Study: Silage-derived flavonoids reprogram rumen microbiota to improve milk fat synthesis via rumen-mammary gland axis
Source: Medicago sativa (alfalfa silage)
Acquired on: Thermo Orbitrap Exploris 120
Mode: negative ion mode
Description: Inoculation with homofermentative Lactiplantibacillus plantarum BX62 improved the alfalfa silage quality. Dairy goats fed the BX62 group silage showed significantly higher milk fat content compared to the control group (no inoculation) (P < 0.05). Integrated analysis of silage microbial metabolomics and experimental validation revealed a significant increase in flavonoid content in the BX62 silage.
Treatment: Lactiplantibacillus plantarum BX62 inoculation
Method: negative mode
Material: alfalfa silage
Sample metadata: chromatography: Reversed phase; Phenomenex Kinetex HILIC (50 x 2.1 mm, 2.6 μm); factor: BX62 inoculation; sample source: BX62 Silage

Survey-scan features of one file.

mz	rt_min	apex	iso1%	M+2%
367.2473	4.90	4.2e6	21	-
376.2610	4.90	2.4e6	23	20
417.2629	4.90	1.7e6	31	-
399.2735	4.90	1.5e6	-	-
225.1851	4.90	4.7e6	15	-
265.0741	4.90	2.6e6	-	-
229.1799	4.91	2.0e6	-	-
622.5393	4.91	2.0e6	43	-
269.2112	4.92	3.0e6	20	-
385.2695	4.92	3.0e6	24	-
363.2526	4.92	2.4e6	25	-
406.2714	4.92	1.6e6	26	30
412.3054	4.92	1.6e6	28	-
257.2113	4.92	1.2e6	-	-
428.3366	4.92	1.0e6	-	-
586.4823	4.92	9.8e5	41	-
375.2294	4.93	1.1e6	32	37
633.2701	4.94	2.4e6	43	-
451.3416	4.94	2.2e6	25	-
182.9879	4.94	1.4e6	-	-
750.3868	4.95	2.7e6	50	40
379.2143	4.95	2.4e6	20	-
779.4200	4.95	1.5e6	-	-
527.2150	4.96	3.6e6	-	-
605.4402	4.96	3.5e6	35	-
839.4044	4.96	3.4e6	53	-
444.2780	4.96	3.0e6	25	-
251.0949	4.96	3.0e6	-	-
563.4301	4.96	2.1e6	38	-
480.3084	4.96	1.9e6	42	37
364.2842	4.96	1.8e6	21	-
314.2246	4.96	1.7e6	19	26
601.4084	4.96	1.4e6	-	-
404.1932	4.96	1.3e6	43	-
389.1802	4.96	1.3e6	-	-
338.2689	4.96	1.2e6	24	-
599.4083	4.96	1.1e6	47	-
585.4142	4.96	1.1e6	37	-
565.2670	4.96	1.1e6	-	-
411.1315	4.97	2.3e6	20	-
400.2610	4.97	1.8e6	25	35
291.1957	4.97	1.1e6	-	-
641.4185	4.97	9.7e5	55	-
643.4348	4.97	1.0e6	-	-
213.1852	4.98	6.1e6	14	-
607.2546	4.98	4.2e6	34	9
623.2494	4.99	1.0e6	37	-
341.2682	4.99	2.8e6	21	-
313.2735	4.99	1.5e6	24	-
413.2885	5.00	6.4e6	25	-
451.3777	5.00	3.8e6	35	-
607.4560	5.00	3.2e6	41	-
507.3059	5.00	2.5e6	28	-
679.4331	5.00	2.2e6	44	37
337.3101	5.00	2.0e6	24	-
467.3361	5.00	1.2e6	-	-
647.3780	5.00	1.0e6	-	-
544.2357	5.00	9.5e5	-	-
489.3567	5.01	3.3e6	34	-
587.4297	5.01	2.6e6	38	-
480.2871	5.01	2.1e6	-	-
356.2064	5.01	1.6e6	-	-
748.3706	5.01	1.2e6	-	-
525.3338	5.01	1.2e6	-	-
329.1874	5.01	3.6e6	21	33
631.4923	5.01	3.2e6	42	-
440.9627	5.01	1.2e6	-	-
373.2037	5.01	1.0e6	-	-
487.3563	5.01	9.6e5	-	-
375.1833	5.02	2.6e6	21	-
563.2514	5.02	1.9e6	30	-
278.2351	5.02	1.8e6	-	-
461.2122	5.02	1.7e6	-	-
471.2945	5.03	7.0e6	31	-
869.4825	5.03	6.0e6	55	27
1183.5247	5.03	5.4e6	66	32
655.3502	5.03	2.5e6	-	-
356.2791	5.03	2.0e6	30	-
628.2386	5.03	1.4e6	-	-
312.2538	5.03	1.4e6	-	-
355.3203	5.03	1.4e6	-	-
391.1781	5.03	1.4e6	-	-
315.1896	5.03	7.4e6	21	-
398.3258	5.03	3.7e6	31	-
413.2725	5.03	1.4e6	22	-
428.3000	5.03	1.3e6	32	-
457.2783	5.03	1.0e6	-	-
729.6014	5.03	9.6e5	63	-
377.1406	5.04	5.0e6	22	-
440.2791	5.04	1.6e6	-	-
647.2516	5.04	1.1e6	43	69
607.5110	5.04	9.9e5	59	-
589.5182	5.05	8.0e6	44	11
314.1963	5.05	4.2e6	8	-
565.4451	5.05	1.4e6	43	-
483.1887	5.05	1.2e6	-	-
521.4193	5.05	9.6e5	-	-
369.2631	5.05	7.6e6	28	-
412.2688	5.05	5.4e6	-	-
627.2357	5.05	3.5e6	-	-
1008.6278	5.05	2.3e6	59	25
782.3767	5.05	1.4e6	-	-
629.2337	5.05	1.1e6	45	-
549.4505	5.05	1.1e6	33	-
537.4143	5.05	1.0e6	34	-
656.3533	5.05	9.7e5	-	-
453.3567	5.06	2.4e6	31	-
576.4977	5.06	2.1e6	-	-
307.2034	5.06	1.8e6	-	-
793.4001	5.07	5.1e6	45	13
439.3202	5.07	4.5e6	38	-
405.0045	5.07	1.9e6	-	-
448.3184	5.07	1.5e6	-	-
813.3566	5.07	2.6e6	73	40
334.2504	5.07	2.5e6	21	29
475.3376	5.07	1.7e6	31	-
327.2889	5.07	1.7e6	-	-
279.1717	5.07	1.4e6	-	-
407.0018	5.07	1.4e6	-	-
517.4239	5.07	9.8e5	-	-
543.4393	5.08	1.3e6	-	-
589.4452	5.08	1.2e6	-	-
779.3364	5.08	1.0e6	56	-
313.0773	5.09	5.8e6	25	13
625.1651	5.09	2.1e6	54	33
240.0578	5.09	1.8e6	-	-
241.0556	5.09	1.6e6	-	-
225.0245	5.09	1.3e6	-	-
297.0458	5.09	1.1e6	-	-
598.1286	5.09	7.6e6	49	33
341.2682	5.09	4.0e6	26	-
379.2837	5.09	2.9e6	24	-
654.2546	5.09	1.8e6	48	-
255.2319	5.09	1.5e6	-	-
224.0264	5.09	1.5e6	-	-
283.2631	5.09	1.4e6	-	-
491.3725	5.10	2.4e6	35	-
527.3497	5.10	1.3e6	38	-
253.0919	5.11	3.2e6	-	-
400.3052	5.11	1.7e6	25	-
340.2841	5.11	1.6e6	-	-
505.4246	5.11	1.0e6	42	-
360.2660	5.11	3.7e6	25	29
455.4090	5.11	1.7e6	-	-
376.2609	5.11	1.7e6	24	35
193.0710	5.11	1.6e6	-	-
479.1938	5.11	1.6e6	-	-
463.2802	5.11	1.0e6	-	-
83.3767	5.12	1.6e6	-	-
606.4852	5.12	2.3e6	40	25
643.4332	5.12	1.2e6	38	-
83.3773	5.13	3.7e6	-	-
348.2529	5.13	2.7e6	-	-
874.3919	5.13	1.9e6	64	23
309.1727	5.13	1.9e6	-	-
83.4888	5.13	1.5e6	-	-
615.4736	5.13	1.5e6	31	27
1026.5838	5.13	1.5e6	-	-
603.4390	5.13	1.5e6	41	-
457.1367	5.13	1.2e6	-	-
114.2794	5.13	1.0e6	-	-
134.8941	5.14	5.1e6	-	-
371.3152	5.14	2.5e6	-	-
774.4306	5.14	1.6e6	55	-
569.2986	5.14	1.2e6	-	-
315.0495	5.14	1.2e6	-	-
81.6000	5.14	5.9e6	-	-
391.2597	5.14	5.8e6	22	-
745.4998	5.14	4.9e6	39	-
605.2750	5.14	4.9e6	38	-
567.4612	5.14	3.6e6	40	-
721.5001	5.14	3.6e6	40	-
1129.5387	5.14	2.9e6	62	26
671.3450	5.14	2.8e6	44	-
579.4976	5.14	2.8e6	39	-
81.7113	5.14	2.3e6	-	-
847.4852	5.14	2.1e6	50	-
564.2669	5.14	1.9e6	58	-
609.4701	5.14	1.9e6	38	-
837.4801	5.14	1.8e6	62	-
719.4846	5.14	1.8e6	40	-
579.2824	5.14	1.6e6	-	-
661.3570	5.14	1.5e6	47	-
861.5480	5.14	1.4e6	52	-
413.1464	5.14	1.4e6	-	-
591.4619	5.14	1.4e6	35	-
1025.4926	5.14	1.3e6	55	-
843.5266	5.14	1.3e6	-	-
714.4090	5.14	1.2e6	45	-
291.2318	5.14	1.2e6	-	-
823.4089	5.14	1.1e6	45	-
793.5081	5.14	1.1e6	-	-
280.2631	5.14	1.1e6	-	-
747.5151	5.15	7.9e6	42	-
114.1692	5.15	6.7e6	-	-
316.2400	5.15	4.3e6	20	30
607.4561	5.15	3.9e6	43	-
114.2807	5.15	3.7e6	-	-
90.6118	5.15	3.6e6	-	-
839.4949	5.15	3.2e6	54	-
476.2512	5.15	2.4e6	59	-
983.5168	5.15	2.2e6	57	-
841.5104	5.15	2.2e6	49	-
463.2968	5.15	1.8e6	-	-
845.5432	5.15	1.6e6	53	-
90.7233	5.15	1.6e6	-	-
765.5134	5.15	1.5e6	-	-
114.1665	5.15	1.3e6	-	-
743.4834	5.15	1.1e6	-	-
377.2875	5.16	6.5e6	-	-
819.5273	5.16	5.3e6	42	18
334.2375	5.16	5.1e6	23	-
758.4359	5.16	3.6e6	54	14
698.4125	5.16	3.0e6	49	-
389.2895	5.16	2.8e6	-	-
81.7115	5.16	2.8e6	-	-
507.3673	5.16	2.1e6	40	-
1075.7066	5.16	1.9e6	68	38
429.1934	5.16	1.6e6	-	-
313.1630	5.16	1.6e6	-	-
136.8911	5.16	1.6e6	-	-
81.8220	5.16	1.5e6	-	-
1010.5899	5.16	1.3e6	68	-
200.8580	5.16	9.8e5	-	-
829.4690	5.16	9.6e5	48	-
439.2800	5.16	2.4e6	29	-
406.2580	5.16	2.3e6	27	-
858.3976	5.16	1.6e6	77	27
801.4806	5.16	1.2e6	-	-
412.2602	5.17	6.0e6	23	31
365.2812	5.17	1.8e6	-	-
978.6545	5.18	2.5e6	66	-
609.5077	5.18	1.5e6	-	-
620.4633	5.18	1.5e6	45	-
499.2691	5.18	1.4e6	-	-
393.2567	5.18	1.3e6	27	-
1089.7235	5.18	1.1e6	93	-
529.2306	5.18	6.9e6	27	7
285.0393	5.18	5.2e6	-	-
767.5924	5.18	3.4e6	47	-
421.2249	5.18	2.4e6	27	-
353.1989	5.18	1.2e6	-	-
557.4565	5.18	1.0e6	41	-
370.2141	5.18	9.8e5	-	-
781.6071	5.19	5.2e6	50	15
446.3259	5.19	5.1e6	33	-
379.1566	5.19	4.8e6	23	-
473.3103	5.19	3.9e6	28	-
301.0343	5.19	3.1e6	21	-
635.5236	5.19	1.6e6	38	-
337.1642	5.19	1.6e6	-	-
691.4321	5.19	1.2e6	44	-
694.4514	5.19	1.1e6	-	-
331.0444	5.19	1.0e6	-	-
741.4688	5.19	9.8e5	-	-
415.3201	5.19	9.6e5	-	-
493.3882	5.20	2.4e6	43	-
686.5327	5.20	1.2e6	44	-
445.2216	5.20	5.2e6	29	-
813.4924	5.20	5.1e6	54	-
702.4748	5.20	3.1e6	41	14
529.3653	5.20	1.4e6	32	-
842.0947	5.20	9.7e5	35	-
369.2994	5.21	5.0e6	24	-
331.2029	5.21	1.5e6	-	-
1067.5152	5.21	1.5e6	85	35
569.2305	5.22	1.9e6	35	28
490.2252	5.22	1.8e6	43	-
301.1198	5.22	1.5e6	-	-
533.2534	5.22	2.4e6	34	-
619.2909	5.22	1.6e6	38	-
688.5623	5.22	1.4e6	-	-
363.2656	5.22	1.1e6	-	-
313.2739	5.22	1.0e6	-	-
378.2634	5.23	7.4e6	24	-
521.4558	5.23	3.0e6	32	-
631.3497	5.23	1.1e6	-	-
767.5244	5.23	2.0e6	-	-
768.5206	5.23	1.7e6	-	-
284.2215	5.23	1.4e6	-	-
441.2593	5.23	1.0e6	-	-
293.1877	5.24	1.9e6	18	30
766.5215	5.26	4.0e6	-	-
353.3410	5.26	2.3e6	26	-
533.4560	5.26	1.8e6	37	-
793.5443	5.26	1.1e6	50	-
364.2478	5.26	1.1e6	-	-
623.4066	5.26	2.1e6	43	23
283.0669	5.26	1.7e6	-	-
373.1676	5.26	1.6e6	25	-
340.2841	5.26	1.3e6	20	-
650.4255	5.26	1.2e6	40	-
313.0773	5.27	4.2e6	-	-
507.4402	5.27	3.3e6	39	-
675.1456	5.27	2.9e6	45	14
587.4297	5.27	1.8e6	37	-
165.0401	5.27	1.2e6	-	-
289.1928	5.27	1.1e6	-	-
863.3753	5.27	1.1e6	82	49
239.0589	5.27	1.0e6	-	-
314.0768	5.27	1.0e6	-	-
699.1839	5.28	9.5e5	57	45
555.4402	5.28	2.2e6	45	-
591.4169	5.29	2.0e6	41	36
515.3495	5.29	1.1e6	35	36
618.4357	5.29	9.7e5	39	-
293.2474	5.30	1.8e6	20	-
441.2956	5.32	1.9e6	23	-
487.2797	5.32	4.3e6	32	-
378.2997	5.32	4.3e6	24	-
524.2090	5.32	1.4e6	46	-
455.3110	5.33	6.5e6	27	-
414.2760	5.33	2.5e6	25	38
492.2407	5.33	1.3e6	-	-
495.3674	5.33	9.6e5	40	-
334.2222	5.34	6.7e6	19	-
460.2607	5.34	6.3e6	30	31
590.4501	5.34	2.5e6	45	34
363.2657	5.34	1.4e6	-	-
336.2530	5.34	1.3e6	-	-
662.4529	5.34	1.1e6	-	-
371.1515	5.34	3.9e6	-	-
229.0475	5.34	1.9e6	-	-
650.5342	5.34	1.7e6	44	-
447.2377	5.34	1.1e6	-	-
397.2247	5.34	1.1e6	-	-
215.0317	5.34	1.0e6	-	-
696.5184	5.35	6.5e6	46	11
529.4453	5.35	2.3e6	41	-
90.7231	5.35	2.1e6	-	-
465.3048	5.35	1.5e6	32	-
449.3100	5.35	1.3e6	-	-
492.2715	5.35	1.2e6	-	-
803.4954	5.35	1.1e6	-	-
541.4454	5.35	1.1e6	-	-
408.2738	5.35	1.0e6	-	-
331.0443	5.35	1.0e6	-	-
957.7125	5.36	6.0e6	59	-
291.2084	5.36	5.3e6	22	22
285.0393	5.36	4.5e6	19	-
349.2368	5.36	3.7e6	22	-
699.4937	5.36	3.6e6	41	25
225.2214	5.36	3.4e6	19	-
719.4844	5.36	3.4e6	47	-
985.7434	5.36	2.8e6	60	-
967.6971	5.36	2.7e6	55	-
693.4469	5.36	2.6e6	-	-
1153.5385	5.36	2.4e6	64	26
840.4981	5.36	2.4e6	-	-
853.4741	5.36	2.3e6	51	25
621.4708	5.36	2.1e6	43	-
941.6812	5.36	1.8e6	53	-
983.7274	5.36	1.7e6	56	-
655.3480	5.36	1.6e6	49	-
965.6809	5.36	1.4e6	60	-
405.2661	5.36	1.4e6	30	-
236.0551	5.36	9.9e5	-	-
567.4615	5.36	9.7e5	-	-
653.3456	5.36	9.6e5	-	-
715.5245	5.36	7.9e6	38	12
819.5277	5.36	7.3e6	42	21
721.4999	5.36	6.6e6	49	10
90.6118	5.36	6.5e6	-	-
355.1566	5.36	6.4e6	24	-
671.4630	5.36	5.4e6	42	21
695.4630	5.36	5.0e6	38	-
843.5271	5.36	3.9e6	41	-
841.5101	5.36	3.4e6	46	-
943.6967	5.36	3.3e6	58	-
301.0342	5.36	3.3e6	20	-
659.4630	5.36	3.3e6	40	-
683.4635	5.36	3.2e6	46	-
845.5416	5.36	2.9e6	48	-
90.7233	5.36	2.8e6	-	-
380.2787	5.36	2.7e6	25	-
669.4476	5.36	2.5e6	-	-
743.4839	5.36	2.5e6	41	-
709.4775	5.36	2.2e6	44	-
365.1952	5.36	2.1e6	26	-
741.4692	5.36	2.1e6	36	-
697.4775	5.36	2.1e6	39	-
251.0947	5.36	2.1e6	-	-
433.2344	5.36	2.0e6	-	-
339.1982	5.36	1.8e6	-	-
987.7573	5.36	1.7e6	46	-
829.5152	5.36	1.7e6	48	-
661.4777	5.36	1.4e6	31	-
738.5065	5.36	1.4e6	-	-
76.1652	5.36	1.4e6	-	-
813.4805	5.36	1.3e6	57	-
387.2734	5.36	1.3e6	31	-
90.6098	5.36	1.1e6	-	-
82.9538	5.36	1.1e6	-	-
652.3459	5.36	1.0e6	-	-
96.9597	5.36	1.0e6	-	-
833.5008	5.36	1.0e6	-	-
369.2051	5.36	9.8e5	-	-
395.2191	5.37	2.8e6	24	-
414.2850	5.37	1.9e6	24	-
801.4796	5.37	1.8e6	60	-
